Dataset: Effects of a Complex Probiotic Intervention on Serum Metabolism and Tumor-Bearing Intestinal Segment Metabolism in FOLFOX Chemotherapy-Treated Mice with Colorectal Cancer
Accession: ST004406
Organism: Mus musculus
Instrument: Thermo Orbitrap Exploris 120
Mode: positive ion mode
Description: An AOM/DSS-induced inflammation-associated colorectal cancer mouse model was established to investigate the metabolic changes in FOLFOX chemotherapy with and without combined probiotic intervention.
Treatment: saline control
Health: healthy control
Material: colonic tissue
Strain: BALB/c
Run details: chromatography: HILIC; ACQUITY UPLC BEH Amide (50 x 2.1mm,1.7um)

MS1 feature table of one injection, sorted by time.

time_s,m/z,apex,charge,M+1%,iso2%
9,139.915,1.1e6,-,-,-
15,447.383,2.7e6,-,-,-
15,363.289,2.3e6,-,-,-
16,369.351,2.5e6,-,-,-
16,361.273,2.3e6,-,-,-
16,367.335,4.7e5,-,-,-
16,380.337,1.6e6,-,-,-
16,423.325,1.1e6,-,-,-
17,279.231,2.7e6,-,-,-
17,324.274,2.7e6,-,-,-
17,324.289,2.2e6,-,-,-
17,424.363,2.1e6,-,-,-
17,310.221,1.7e6,-,-,-
17,299.183,1.5e6,-,-,-
18,368.263,3.7e6,-,-,-
18,268.212,3.7e6,-,-,-
18,278.247,3.2e6,-,-,-
18,428.321,3.1e6,-,-,-
18,132.102,3.1e6,-,-,-
18,283.110,2.8e6,-,-,-
18,370.258,2.5e6,-,-,-
18,318.240,2.3e6,-,-,-
18,320.256,1.9e6,-,-,-
18,412.290,1.9e6,-,-,-
18,343.226,1.9e6,-,-,-
18,354.248,1.7e6,-,-,-
18,159.055,1.4e6,-,-,-
18,334.214,1.3e6,-,-,-
18,394.258,1.3e6,-,-,-
18,336.250,9.3e5,-,-,-
18,778.574,3.2e6,-,-,-
18,361.220,3.0e6,-,-,-
18,428.284,7.4e5,-,-,-
19,814.567,2.9e6,-,-,-
19,742.535,1.4e6,-,-,-
20,158.165,1.2e6,-,-,-
20,165.051,1.2e6,-,-,-
20,399.214,1.0e6,-,-,-
20,336.229,9.6e5,-,-,-
20,375.193,9.0e5,-,-,-
20,207.076,8.3e5,-,-,-
20,415.189,7.8e5,-,-,-
20,181.028,6.4e5,-,-,-
20,140.002,5.5e5,-,-,-
20,83.060,2.7e6,-,-,-
20,377.230,2.4e6,-,-,-
20,317.193,1.9e6,-,-,-
20,250.178,8.3e5,-,-,-
20,140.118,8.3e5,-,-,-
20,275.125,8.2e5,-,-,-
20,371.183,6.7e5,-,-,-
20,219.113,5.7e5,-,-,-
20,351.216,4.0e5,-,-,-
20,407.184,3.9e5,-,-,-
20,338.267,2.7e5,-,-,-
21,122.081,1.6e6,-,-,-
21,301.119,1.5e6,-,-,-
21,136.062,1.2e6,-,-,-
21,283.128,9.2e5,-,-,-
21,212.032,8.5e5,-,-,-
21,811.667,7.7e5,-,-,-
21,113.046,7.1e5,-,-,-
21,194.115,6.8e5,-,-,-
21,304.299,6.2e5,-,-,-
21,202.086,6.1e5,-,-,-
21,112.050,5.4e5,-,-,-
21,296.215,5.1e5,-,-,-
21,179.081,4.7e5,-,-,-
21,193.144,4.4e5,-,-,-
21,499.340,3.7e5,-,-,-
21,220.108,2.9e5,-,-,-
21,155.106,2.8e5,-,-,-
22,281.149,1.7e6,-,-,-
22,339.238,1.4e6,-,-,-
22,251.139,1.4e6,-,-,-
22,88.050,8.2e5,-,-,-
22,126.102,8.0e5,-,-,-
22,235.090,6.4e5,-,-,-
22,99.055,6.3e5,-,-,-
22,137.046,5.9e5,-,-,-
22,204.084,2.7e5,-,-,-
22,297.262,2.6e5,-,-,-
22,166.086,2.4e5,-,-,-
22,184.060,3.8e6,-,-,-
22,348.289,3.4e6,1,22,-
22,247.165,3.3e6,-,-,-
22,303.178,3.1e6,-,-,-
22,171.091,3.0e6,1,12,-
22,321.242,2.9e6,-,-,-
22,298.222,2.5e6,1,13,-
22,114.066,2.3e6,-,-,-
22,285.075,1.9e6,-,-,-
22,303.020,1.4e6,-,-,-
22,166.050,1.4e6,-,-,-
22,295.165,1.3e6,-,-,-
22,369.239,1.3e6,1,39,-
22,255.065,1.0e6,-,-,-
22,190.050,9.9e5,-,-,-
22,319.152,9.5e5,-,-,-
22,231.058,8.3e5,-,-,-
22,72.081,8.3e5,-,-,-
22,322.256,7.9e5,-,-,-
22,385.214,7.9e5,-,-,-
22,179.070,7.6e5,-,-,-
22,118.086,6.2e5,-,-,-
22,287.046,6.1e5,-,-,-
22,246.069,4.1e5,-,-,-
22,423.323,3.5e5,-,-,-
22,193.064,3.2e5,-,-,-
22,159.091,3.1e5,-,-,-
22,366.226,3.1e5,-,-,-
23,341.209,3.6e6,1,24,-
23,324.289,3.6e6,1,21,-
23,316.223,2.9e6,1,18,-
23,343.226,2.6e6,-,-,-
23,319.226,2.5e6,1,19,-
23,325.222,2.4e6,-,-,-
23,365.208,2.0e6,-,-,-
23,400.290,2.0e6,1,19,-
23,357.182,1.9e6,-,-,-
23,381.182,1.7e6,-,-,-
23,331.263,1.4e6,-,-,-
23,282.090,1.1e6,-,-,-
23,261.110,1.0e6,-,-,-
23,140.037,1.0e6,-,-,-
23,192.065,9.7e5,-,-,-
23,146.060,9.7e5,-,-,-
23,367.224,8.9e5,-,-,-
23,174.055,8.6e5,-,-,-
23,383.198,7.8e5,-,-,-
23,320.163,6.7e5,-,-,-
23,174.079,5.1e5,-,-,-
23,247.053,5.1e5,-,-,-
23,148.039,4.5e5,-,-,-
23,293.211,4.4e5,-,-,-
23,179.128,4.3e5,-,-,-
23,114.091,4.3e5,-,-,-
23,205.060,4.0e5,-,-,-
23,299.277,3.8e5,-,-,-
23,292.227,3.8e5,-,-,-
23,323.258,3.6e5,-,-,-
23,176.070,3.5e5,-,-,-
23,297.244,3.5e5,-,-,-
23,270.243,3.3e5,-,-,-
23,277.216,3.0e5,-,-,-
23,136.075,2.9e5,-,-,-
23,103.075,2.7e5,-,-,-
24,175.086,3.6e6,1,11,-
24,284.206,3.2e6,1,10,-
24,346.233,3.2e6,-,-,-
24,235.111,2.9e6,-,-,-
24,243.170,2.9e6,-,-,-
24,289.162,2.8e6,-,-,-
24,386.275,2.7e6,-,-,-
24,189.148,2.7e6,-,-,-
24,415.280,2.2e6,-,-,-
24,302.207,2.1e6,-,-,-
24,171.138,1.8e6,-,-,-
24,116.070,1.7e6,-,-,-
24,204.065,1.7e6,-,-,-
24,158.060,1.6e6,-,-,-
24,367.284,1.6e6,-,-,-
24,347.229,1.5e6,-,-,-
24,125.071,1.4e6,-,-,-
24,276.134,1.3e6,-,-,-
24,305.136,1.2e6,-,-,-
24,327.232,1.2e6,-,-,-
24,288.192,1.0e6,-,-,-
24,408.195,9.6e5,-,-,-
24,110.060,9.4e5,-,-,-
24,261.069,7.7e5,-,-,-
24,334.179,7.3e5,-,-,-
24,187.144,6.8e5,-,-,-
24,277.180,6.6e5,-,-,-
24,171.113,5.7e5,-,-,-
24,129.102,5.2e5,-,-,-
24,215.139,5.0e5,-,-,-
24,199.086,4.7e5,-,-,-
24,305.248,4.2e5,-,-,-
24,295.226,3.9e5,-,-,-
24,177.102,3.1e5,-,-,-
24,407.204,3.0e5,-,-,-
24,311.206,3.3e6,-,-,-
24,251.106,2.7e6,-,-,-
24,254.196,1.8e6,-,-,-
24,385.235,1.7e6,-,-,-
24,347.258,1.6e6,-,-,-
24,247.094,1.4e6,-,-,-
24,311.232,1.3e6,-,-,-
24,333.189,9.8e5,-,-,-
24,162.055,9.4e5,-,-,-
24,329.247,9.2e5,-,-,-
24,366.202,8.7e5,-,-,-
24,226.165,8.5e5,-,-,-
24,348.193,8.0e5,-,-,-
24,337.237,7.5e5,-,-,-
24,306.147,6.3e5,-,-,-
24,229.154,5.9e5,-,-,-
25,383.219,3.4e6,1,26,-
25,431.253,3.2e6,-,-,-
25,382.295,3.1e6,-,-,-
25,454.329,2.7e6,1,26,-
25,192.159,2.7e6,-,-,-
25,378.263,2.6e6,-,-,-
25,372.259,2.3e6,-,-,-
25,399.193,2.2e6,-,-,-
25,372.291,1.9e6,-,-,-
25,288.290,1.8e6,-,-,-
25,150.055,1.7e6,-,-,-
25,275.147,1.7e6,-,-,-
25,406.295,1.7e6,-,-,-
25,270.191,1.5e6,-,-,-
25,380.280,1.3e6,-,-,-
25,297.144,1.2e6,-,-,-
25,480.345,1.2e6,-,-,-
25,345.242,1.2e6,-,-,-
25,457.269,1.1e6,-,-,-
25,401.209,1.1e6,-,-,-
25,410.326,1.0e6,-,-,-
25,291.121,9.9e5,-,-,-
25,339.253,9.4e5,-,-,-
25,182.081,7.6e5,-,-,-
25,408.310,7.6e5,-,-,-
25,423.290,7.5e5,-,-,-
25,294.145,5.9e5,-,-,-
25,368.352,5.1e5,-,-,-
25,100.076,4.0e5,-,-,-
25,174.149,3.9e5,-,-,-
25,414.336,3.0e5,-,-,-
25,540.447,3.0e5,-,-,-
25,368.242,2.6e5,-,-,-
26,318.282,2.6e6,-,-,-
26,314.217,2.5e6,-,-,-
26,205.118,2.4e6,-,-,-
26,354.264,1.7e6,-,-,-
26,297.191,1.5e6,-,-,-
26,74.060,8.6e5,-,-,-
26,304.285,8.1e5,-,-,-
26,416.285,7.9e5,-,-,-
26,390.336,5.7e5,-,-,-
26,570.457,3.5e5,-,-,-
26,482.404,2.6e5,-,-,-
26,359.219,3.1e6,1,26,-
26,531.319,2.1e6,-,-,-
26,375.193,1.5e6,-,-,-
26,482.330,1.3e6,-,-,-
26,263.200,1.2e6,-,-,-
26,768.552,9.9e5,-,-,-
26,460.311,8.4e5,-,-,-
26,796.583,6.3e5,-,-,-
26,284.331,6.2e5,-,-,-
26,319.173,6.0e5,-,-,-
26,260.258,5.9e5,-,-,-
26,89.071,5.6e5,-,-,-
26,361.235,5.4e5,-,-,-
26,357.204,5.1e5,-,-,-
26,358.243,4.9e5,-,-,-
26,335.147,4.5e5,-,-,-
26,396.212,4.4e5,-,-,-
26,322.143,4.2e5,-,-,-
26,778.573,3.8e5,-,-,-
26,496.420,3.6e5,-,-,-
26,201.159,2.9e5,-,-,-
27,283.128,3.5e6,1,15,-
27,246.242,2.9e6,1,15,-
27,314.207,2.4e6,1,15,-
27,301.119,2.3e6,-,-,-
27,212.149,2.2e6,-,-,-
27,394.259,1.7e6,1,23,-
27,399.214,1.6e6,1,26,-
27,279.137,1.6e6,-,-,-
27,426.321,1.5e6,-,-,-
27,439.319,1.3e6,1,23,-
27,173.078,1.3e6,-,-,-
27,286.310,1.3e6,-,-,-
27,403.245,1.1e6,-,-,-
27,334.142,1.0e6,-,-,-
27,700.571,1.0e6,-,-,-
27,415.188,1.0e6,-,-,-
27,342.336,1.0e6,1,31,-
27,396.274,8.9e5,-,-,-
27,419.220,8.6e5,-,-,-
27,218.092,8.4e5,-,-,-
27,336.167,7.3e5,-,-,-
27,424.306,6.8e5,-,-,-
27,363.253,6.7e5,-,-,-
27,401.230,6.2e5,-,-,-
27,504.337,6.1e5,-,-,-
27,89.060,5.0e5,-,-,-
27,417.203,4.6e5,-,-,-
27,133.086,4.0e5,-,-,-
27,557.334,3.8e5,-,-,-
27,379.200,2.8e5,-,-,-
27,492.345,2.8e5,-,-,-
28,559.350,3.7e6,1,32,-
28,459.284,3.3e6,1,24,-
28,482.360,2.9e6,1,25,-
28,261.131,2.5e6,-,-,-
28,256.175,2.4e6,-,-,-
28,151.096,2.3e6,-,-,-
28,277.104,2.1e6,-,-,-
28,363.082,2.0e6,1,17,-
28,124.052,1.9e6,-,-,-
28,533.335,1.8e6,-,-,-
28,422.290,1.7e6,-,-,-
28,475.258,1.4e6,1,25,-
28,304.186,1.4e6,-,-,-
28,149.074,1.2e6,-,-,-
28,279.097,9.7e5,-,-,-
28,168.123,6.9e5,-,-,-
28,308.160,5.4e5,-,-,-
28,527.332,5.2e5,-,-,-
28,80.049,5.1e5,-,-,-
28,510.393,4.8e5,-,-,-
28,548.364,4.4e5,-,-,-
28,338.171,3.9e5,-,-,-
28,112.999,3.7e5,-,-,-
28,326.132,3.6e5,-,-,-
28,285.098,3.0e5,-,-,-
28,342.107,2.7e5,-,-,-
28,556.361,2.5e5,-,-,-
28,433.269,1.5e6,1,19,-
28,102.055,1.1e6,-,-,-
28,318.148,7.4e5,-,-,-
28,305.157,6.6e5,-,-,-
28,344.217,6.6e5,-,-,-
28,321.131,6.3e5,-,-,-
28,449.243,5.6e5,-,-,-
28,592.390,3.0e5,-,-,-
28,147.055,2.8e5,-,-,-
28,472.291,2.4e5,-,-,-
28,179.081,2.3e5,-,-,-
29,300.202,3.7e6,1,11,-
29,283.175,3.2e6,1,12,-
29,300.191,1.6e6,1,14,-
29,328.321,1.4e6,1,20,-
29,349.208,1.0e6,-,-,-
29,304.150,8.2e5,-,-,-
29,286.140,6.5e5,-,-,-
29,597.387,5.7e5,-,-,-
29,257.089,5.6e5,-,-,-
29,156.102,4.2e5,-,-,-
29,543.327,3.5e5,-,-,-
29,206.138,3.4e5,-,-,-
29,278.117,2.3e5,-,-,-
29,235.107,3.4e6,1,14,-
29,375.214,3.0e6,1,22,-
29,290.269,2.8e6,1,18,-
29,456.345,2.2e6,1,24,-
29,391.188,2.1e6,1,21,8
29,317.211,1.9e6,1,21,-
29,130.086,1.8e6,-,-,-
29,218.211,1.7e6,-,-,-
29,513.317,1.7e6,1,27,-
29,235.128,1.6e6,-,-,-
29,227.175,1.1e6,-,-,-
29,290.171,8.8e5,-,-,-
29,280.165,6.4e5,-,-,-
29,214.155,6.2e5,-,-,-
29,310.310,4.2e5,-,-,-
29,162.998,2.9e5,-,-,-
29,102.091,2.8e5,-,-,-
29,273.063,2.6e5,-,-,-
29,185.164,2.5e5,-,-,-
29,154.122,2.3e5,-,-,-
30,335.221,3.0e6,1,21,-
30,353.232,1.5e6,-,-,-
30,327.201,1.1e6,1,14,-
30,246.152,9.2e5,-,-,-
30,352.248,5.7e5,-,-,-
30,234.982,5.2e5,-,-,-
30,383.255,4.4e5,-,-,-
30,365.157,4.1e5,-,-,-
30,113.071,4.0e5,-,-,-
30,349.184,3.2e5,-,-,-
30,167.048,2.3e5,-,-,-
30,155.081,2.2e5,-,-,-
31,86.060,2.5e6,-,-,-
31,163.123,7.2e5,-,-,-
31,229.154,5.6e5,-,-,-
31,129.066,4.5e5,-,-,-
31,405.261,3.4e5,-,-,-
31,462.950,3.0e5,-,-,-
31,367.284,2.7e5,-,-,-
31,603.182,2.6e5,-,-,-
31,581.239,2.3e5,-,-,-
31,108.055,3.7e6,1,6,-
31,298.274,2.3e6,1,23,-
31,280.263,1.1e6,1,19,-
31,373.244,4.4e5,-,-,-
31,409.183,4.2e5,-,-,-
31,350.087,3.4e5,-,-,-
31,320.269,3.3e5,-,-,-
31,104.992,2.9e5,-,-,-
32,116.070,1.1e6,-,-,-
32,296.135,5.3e5,-,-,-
32,368.181,5.3e5,-,-,-
32,140.118,4.8e5,-,-,-
32,334.197,4.2e5,-,-,-
32,310.140,3.9e5,-,-,-
